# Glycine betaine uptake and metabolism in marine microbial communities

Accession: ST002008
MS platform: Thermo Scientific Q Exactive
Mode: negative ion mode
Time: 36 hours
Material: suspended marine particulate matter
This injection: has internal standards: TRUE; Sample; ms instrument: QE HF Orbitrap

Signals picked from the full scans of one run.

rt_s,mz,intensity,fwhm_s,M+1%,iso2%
155,111.0553,5.0e5,7,-,-
155,177.0775,4.9e5,4,-,-
155,162.0666,4.5e5,10,-,-
155,172.0623,4.4e5,7,-,-
155,173.0821,4.3e5,12,-,-
155,175.0619,4.3e5,7,-,-
155,144.0558,4.1e5,8,-,-
155,95.0240,4.0e5,9,-,-
155,189.0776,4.0e5,15,-,-
155,124.0506,3.8e5,13,-,-
155,96.0556,3.5e5,6,-,-
155,134.0714,3.3e5,6,-,-
155,190.0731,3.2e5,6,-,-
155,162.0777,3.0e5,7,-,-
155,146.0715,2.9e5,10,-,-
155,149.0461,2.9e5,9,-,-
155,108.0556,2.7e5,6,-,-
155,108.0192,2.5e5,11,-,-
155,135.0667,2.5e5,8,-,-
155,161.0825,2.4e5,9,-,-
155,184.0622,2.3e5,7,-,-
155,216.0887,2.3e5,8,-,-
155,121.0397,2.2e5,7,-,-
155,174.0779,2.2e5,11,-,-
155,187.0617,2.1e5,10,-,-
155,213.0886,2.1e5,7,-,-
155,164.0822,1.9e5,10,-,-
155,202.0731,1.9e5,10,-,-
155,125.0346,1.9e5,18,-,-
155,74.0235,1.7e5,10,-,-
155,137.0347,1.5e5,10,-,-
155,160.0508,1.5e5,6,-,-
155,183.0670,1.4e5,6,-,-
155,201.0772,1.3e5,14,-,-
155,123.0666,1.2e5,9,-,-
156,198.0781,3.2e5,12,-,-
156,61.0040,2.6e5,34,-,-
157,135.0442,3.8e5,6,-,-
157,210.0783,2.0e5,7,-,-
157,173.0462,1.7e5,6,-,-
158,61.0359,3.5e5,45,-,-
158,112.9981,1.2e5,58,-,-
159,149.0001,2.3e5,7,-,-
160,76.9868,2.1e5,6,-,-
160,156.9956,1.9e5,5,-,-
161,93.0002,7.2e5,5,-,-
161,157.0862,6.4e5,6,-,-
161,167.0867,5.5e5,5,-,-
161,142.0990,2.4e5,5,-,-
161,285.2073,1.2e5,4,-,-
162,169.0863,6.9e5,4,-,-
162,143.0705,5.9e5,6,-,-
162,185.0815,3.7e5,4,-,-
162,201.1128,2.1e5,5,-,-
162,155.0706,1.7e5,6,-,-
162,187.0970,1.7e5,9,-,-
162,199.0972,1.7e5,8,-,-
163,357.0621,7.7e5,4,-,-
163,96.9589,6.3e5,7,-,-
163,178.0265,4.5e5,3,-,-
163,128.0833,3.9e5,4,-,-
163,241.1445,1.5e5,4,-,-
163,121.0754,4.8e5,4,-,-
163,243.1601,4.4e5,5,-,-
163,129.0547,2.3e5,6,-,-
163,61.0083,1.6e5,11,-,-
164,60.9571,2.7e5,17,-,-
164,134.8937,1.9e5,5,-,-
164,146.0715,1.6e5,10,-,-
166,85.0283,3.0e5,34,-,-
166,137.9395,1.3e5,7,-,-
168,165.0186,3.2e5,48,-,-
169,90.9702,1.9e5,25,-,-
171,228.0428,2.0e5,40,-,-
171,122.9665,1.6e5,38,-,-
171,134.8937,1.4e5,9,-,-
171,171.1020,1.3e5,7,-,-
173,72.0079,2.0e5,41,-,-
174,92.0242,7.7e5,4,-,-
174,68.0130,6.0e5,4,-,-
174,123.0554,5.1e5,4,-,-
174,131.0353,4.9e5,5,-,-
174,105.0447,4.8e5,14,-,-
174,61.9983,2.3e5,26,-,-
174,102.0549,1.5e5,5,-,-
174,325.1846,9.4e4,14,-,-
175,209.0453,3.8e5,8,-,-
176,339.9044,4.6e5,7,-,-
176,61.0033,2.3e5,11,-,-
177,60.9474,4.0e5,62,-,-
177,61.0269,3.3e5,41,-,-
177,99.9247,1.3e5,60,-,-
179,60.8695,5.9e5,9,-,-
179,105.0447,5.0e5,4,-,-
179,82.0287,5.0e5,5,-,-
179,60.9567,3.4e5,62,-,-
179,65.9973,2.7e5,7,-,-
179,138.0663,2.0e5,8,-,-
179,175.0619,1.9e5,6,-,-
179,108.0556,1.9e5,10,-,-
